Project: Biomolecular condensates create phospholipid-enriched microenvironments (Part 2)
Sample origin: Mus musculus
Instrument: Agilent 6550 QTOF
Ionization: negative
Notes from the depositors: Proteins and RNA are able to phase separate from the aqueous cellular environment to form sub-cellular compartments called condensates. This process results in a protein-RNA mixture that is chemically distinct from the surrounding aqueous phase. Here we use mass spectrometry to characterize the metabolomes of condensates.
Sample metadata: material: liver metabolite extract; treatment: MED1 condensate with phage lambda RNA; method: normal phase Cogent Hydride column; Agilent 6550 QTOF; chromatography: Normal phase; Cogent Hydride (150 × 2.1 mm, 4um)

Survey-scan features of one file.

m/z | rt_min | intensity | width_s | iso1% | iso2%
436.283 | 1.57 | 8.7e4 | 11 | - | -
402.278 | 1.57 | 8.3e4 | 6 | 29 | -
188.983 | 1.57 | 6.2e4 | 4 | - | -
406.306 | 1.59 | 1.4e5 | 4 | 25 | 35
183.067 | 1.59 | 6.5e4 | 7 | - | -
345.207 | 1.60 | 4.9e4 | 4 | - | -
208.935 | 1.62 | 5.3e5 | 15 | - | -
210.932 | 1.62 | 2.2e5 | 15 | - | -
209.935 | 1.62 | 5.7e4 | 13 | - | -
186.967 | 1.64 | 8.2e5 | 5 | 6 | 42
453.132 | 1.64 | 1.4e5 | 5 | 29 | 38
158.939 | 1.64 | 7.6e4 | 7 | 16 | -
241.012 | 1.65 | 2.5e5 | 5 | 10 | 33
330.919 | 1.67 | 6.1e4 | 6 | 29 | 48
194.906 | 1.67 | 5.2e4 | 6 | - | -
396.020 | 1.69 | 1.3e5 | 4 | - | -
398.017 | 1.69 | 6.7e4 | 5 | - | -
312.908 | 1.70 | 4.7e4 | 6 | - | -
514.285 | 1.72 | 1.0e7 | 4 | 29 | 8
512.269 | 1.72 | 7.1e5 | 4 | 30 | -
124.992 | 1.72 | 5.9e5 | 4 | - | -
163.018 | 1.72 | 4.0e5 | 5 | 6 | -
80.965 | 1.72 | 2.7e5 | 5 | - | -
166.018 | 1.72 | 2.4e5 | 4 | - | -
136.007 | 1.72 | 2.1e5 | 5 | - | -
152.002 | 1.72 | 1.4e5 | 4 | - | -
110.976 | 1.72 | 1.4e5 | 18 | - | -
530.279 | 1.72 | 1.3e5 | 4 | 31 | -
447.134 | 1.72 | 9.7e4 | 4 | - | -
261.028 | 1.72 | 8.0e4 | 4 | - | -
196.029 | 1.72 | 7.7e4 | 4 | - | -
469.135 | 1.72 | 4.6e4 | 5 | - | -
262.069 | 1.74 | 8.4e5 | 60 | 10 | -
305.100 | 1.74 | 7.9e5 | 159 | 12 | 3
497.168 | 1.74 | 7.8e5 | 5 | 28 | 12
188.982 | 1.74 | 4.2e5 | 5 | - | -
248.081 | 1.74 | 3.7e5 | 4 | 29 | -
220.988 | 1.74 | 2.3e5 | 4 | - | -
170.991 | 1.74 | 2.0e5 | 5 | - | -
483.151 | 1.74 | 1.7e5 | 5 | 28 | -
238.979 | 1.74 | 1.5e5 | 4 | - | -
290.100 | 1.74 | 1.4e5 | 73 | - | -
270.986 | 1.74 | 1.0e5 | 5 | - | -
252.998 | 1.74 | 1.0e5 | 29 | - | -
241.073 | 1.74 | 9.6e4 | 4 | - | -
511.183 | 1.74 | 7.1e4 | 5 | - | -
202.998 | 1.74 | 7.1e4 | 6 | - | -
285.001 | 1.74 | 5.6e4 | 5 | - | -
218.078 | 1.74 | 5.0e4 | 63 | - | -
806.375 | 1.75 | 2.4e5 | 9 | 42 | 15
153.869 | 1.75 | 2.4e5 | 8 | - | -
138.985 | 1.75 | 1.9e5 | 5 | - | -
417.074 | 1.75 | 1.7e5 | 50 | - | -
155.866 | 1.75 | 1.7e5 | 8 | - | -
226.997 | 1.77 | 6.3e6 | 22 | 6 | 33
173.009 | 1.77 | 3.2e5 | 24 | - | -
142.999 | 1.77 | 3.1e5 | 24 | 7 | -
403.066 | 1.77 | 2.7e5 | 8 | 14 | 7
255.233 | 1.77 | 2.1e5 | 11 | 16 | -
208.986 | 1.77 | 1.7e5 | 25 | - | -
283.264 | 1.77 | 1.3e5 | 12 | 17 | -
789.257 | 1.77 | 9.4e4 | 15 | 42 | -
455.109 | 1.77 | 6.8e4 | 9 | - | -
374.050 | 1.77 | 6.7e4 | 7 | - | -
210.984 | 1.77 | 5.6e4 | 24 | - | -
230.993 | 1.77 | 4.8e4 | 95 | - | -
303.000 | 1.78 | 7.0e4 | 11 | 16 | -
59.013 | 1.82 | 8.2e5 | 12 | 3 | -
155.002 | 1.85 | 1.0e5 | 62 | - | -
165.020 | 1.87 | 7.0e4 | 24 | - | -
605.156 | 1.87 | 4.9e4 | 112 | 24 | -
99.009 | 1.88 | 1.4e5 | 24 | - | -
111.009 | 1.88 | 1.3e5 | 25 | - | -
621.129 | 1.88 | 7.7e4 | 32 | 26 | 16
145.013 | 1.88 | 6.5e4 | 27 | - | -
191.020 | 1.90 | 2.3e5 | 29 | - | -
129.019 | 1.90 | 1.7e5 | 28 | - | -
57.034 | 1.90 | 5.6e4 | 27 | - | -
147.030 | 1.92 | 8.3e4 | 24 | - | -
254.015 | 1.92 | 6.0e4 | 33 | - | -
302.035 | 1.92 | 5.8e4 | 12 | - | -
130.956 | 1.93 | 1.8e5 | 26 | - | -
132.954 | 1.93 | 7.4e4 | 22 | - | -
208.935 | 1.98 | 3.4e5 | 13 | - | -
210.932 | 1.98 | 1.5e5 | 12 | - | -
112.986 | 2.05 | 3.8e5 | 243 | - | -
181.051 | 2.05 | 8.1e4 | 22 | 15 | -
118.992 | 2.08 | 5.5e4 | 147 | - | -
68.996 | 2.12 | 8.3e4 | 250 | - | -
279.040 | 2.27 | 7.0e5 | 14 | 11 | 32
144.993 | 2.27 | 1.2e5 | 55 | - | -
315.042 | 2.28 | 1.1e6 | 137 | 11 | -
243.063 | 2.28 | 5.3e5 | 12 | 11 | -
381.007 | 2.28 | 2.0e5 | 12 | 26 | 17
340.001 | 2.28 | 1.0e5 | 192 | - | -
487.132 | 2.28 | 9.2e4 | 10 | 23 | -
293.176 | 2.28 | 7.4e4 | 56 | - | -
303.028 | 2.28 | 6.4e4 | 14 | - | -
242.177 | 2.30 | 1.5e5 | 23 | 18 | -
248.582 | 2.30 | 7.4e4 | 33 | - | -
189.041 | 2.31 | 4.7e4 | 17 | - | -
108.487 | 2.31 | 4.7e4 | 26 | - | -
401.106 | 2.31 | 4.6e4 | 10 | - | -
116.929 | 2.35 | 6.0e5 | 203 | - | -
157.037 | 2.35 | 3.8e5 | 14 | 5 | -
41.997 | 2.36 | 5.9e4 | 15 | - | -
228.161 | 2.36 | 5.0e4 | 34 | - | -
103.040 | 2.40 | 2.2e5 | 23 | - | -
136.008 | 2.41 | 1.8e5 | 21 | - | -
217.981 | 2.41 | 9.3e4 | 20 | - | -
298.060 | 2.41 | 8.5e4 | 17 | - | -
124.008 | 2.43 | 7.2e4 | 19 | - | -
145.014 | 2.46 | 5.9e4 | 8 | - | -
151.027 | 2.56 | 4.6e5 | 15 | 7 | -
336.899 | 2.56 | 6.7e4 | 29 | - | -
154.965 | 2.61 | 8.3e4 | 19 | - | -
232.926 | 2.65 | 2.6e6 | 17 | - | -
292.892 | 2.65 | 9.1e5 | 17 | - | -
310.903 | 2.65 | 5.1e5 | 18 | - | -
293.892 | 2.65 | 1.8e5 | 17 | - | -
294.890 | 2.65 | 1.4e5 | 18 | - | -
312.900 | 2.65 | 9.1e4 | 18 | - | -
370.869 | 2.65 | 8.6e4 | 14 | 25 | 24
292.946 | 2.66 | 3.9e5 | 18 | 17 | 13
233.925 | 2.66 | 3.8e5 | 18 | - | -
172.958 | 2.66 | 3.4e5 | 19 | 12 | 13
234.923 | 2.66 | 2.8e5 | 18 | - | -
145.540 | 2.66 | 1.2e5 | 21 | - | -
311.902 | 2.66 | 1.1e5 | 17 | - | -
154.948 | 2.66 | 7.5e4 | 19 | - | -
246.941 | 2.66 | 6.9e4 | 17 | - | -
272.994 | 2.66 | 4.6e4 | 15 | - | -
145.039 | 2.68 | 1.1e6 | 17 | 3 | -
123.044 | 2.68 | 1.9e5 | 21 | - | -
210.975 | 2.68 | 4.6e4 | 9 | - | -
190.966 | 2.75 | 6.1e4 | 18 | - | -
175.026 | 2.78 | 1.2e7 | 17 | 6 | 1
351.055 | 2.78 | 2.2e5 | 20 | 15 | -
174.017 | 2.78 | 6.1e4 | 10 | - | -
115.004 | 2.79 | 1.6e5 | 18 | - | -
87.009 | 2.79 | 1.6e5 | 20 | - | -
139.985 | 2.81 | 7.5e4 | 18 | - | -
359.043 | 2.84 | 7.2e4 | 17 | - | -
274.951 | 2.86 | 2.8e5 | 19 | 18 | 7
256.940 | 2.86 | 8.8e4 | 18 | 24 | -
272.047 | 2.94 | 5.0e4 | 17 | - | -
273.042 | 2.96 | 1.9e5 | 16 | 12 | -
279.000 | 2.98 | 5.1e4 | 19 | - | -
89.025 | 2.99 | 9.7e6 | 27 | 3 | 1
43.018 | 3.03 | 2.2e5 | 29 | - | -
187.042 | 3.04 | 1.1e5 | 16 | - | -
211.002 | 3.06 | 7.0e4 | 17 | - | -
270.978 | 3.08 | 1.3e5 | 19 | - | -
288.987 | 3.08 | 1.2e5 | 18 | 26 | -
194.906 | 3.09 | 3.2e5 | 61 | - | -
195.906 | 3.09 | 5.4e4 | 61 | - | -
369.061 | 3.16 | 8.7e4 | 54 | - | -
317.051 | 3.21 | 7.2e4 | 17 | - | -
264.041 | 3.26 | 2.0e5 | 16 | 10 | -
144.996 | 3.37 | 1.1e5 | 110 | - | -
165.041 | 3.41 | 1.3e5 | 16 | - | -
232.925 | 3.44 | 7.5e5 | 35 | - | -
402.083 | 3.44 | 2.0e5 | 15 | 15 | -
109.992 | 3.46 | 2.2e5 | 15 | - | -
233.925 | 3.46 | 1.2e5 | 36 | - | -
283.068 | 3.52 | 1.4e5 | 22 | - | -
234.923 | 3.52 | 9.1e4 | 38 | - | -
459.112 | 3.62 | 1.2e5 | 27 | 21 | -
135.031 | 3.62 | 1.1e5 | 43 | - | -
335.049 | 3.62 | 6.2e4 | 22 | - | -
167.022 | 3.64 | 4.9e5 | 36 | 8 | -
303.034 | 3.67 | 6.1e4 | 12 | - | -
535.154 | 3.74 | 1.1e5 | 16 | 26 | -
241.012 | 3.79 | 5.6e4 | 21 | - | -
267.074 | 3.82 | 1.1e6 | 26 | - | -
268.077 | 3.87 | 1.4e5 | 28 | - | -
144.067 | 3.87 | 8.1e4 | 20 | - | -
447.137 | 3.87 | 5.1e4 | 20 | - | -
103.040 | 3.94 | 7.8e4 | 24 | - | -
280.981 | 3.98 | 1.5e5 | 53 | - | -
269.088 | 3.98 | 1.3e5 | 22 | - | -
283.104 | 3.98 | 5.6e4 | 18 | - | -
289.281 | 3.98 | 5.4e4 | 9 | - | -
298.990 | 4.02 | 2.0e5 | 53 | - | -
148.992 | 4.02 | 5.6e4 | 63 | - | -
215.034 | 4.04 | 1.6e6 | 30 | 7 | 30
278.982 | 4.04 | 4.1e5 | 36 | 18 | -
113.025 | 4.04 | 1.8e5 | 40 | - | -
359.120 | 4.04 | 1.6e5 | 40 | - | -
242.052 | 4.04 | 7.4e4 | 27 | - | -
221.012 | 4.04 | 5.3e4 | 68 | - | -
329.039 | 4.05 | 2.1e5 | 51 | 13 | -
61.988 | 4.05 | 1.9e5 | 34 | - | -
313.065 | 4.05 | 1.1e5 | 61 | - | -
161.046 | 4.05 | 1.1e5 | 41 | - | -
119.035 | 4.05 | 9.6e4 | 46 | - | -
152.996 | 4.05 | 9.1e4 | 21 | - | -
179.057 | 4.07 | 6.5e5 | 41 | 8 | -
367.106 | 4.07 | 7.7e4 | 26 | - | -
143.035 | 4.07 | 6.5e4 | 47 | - | -
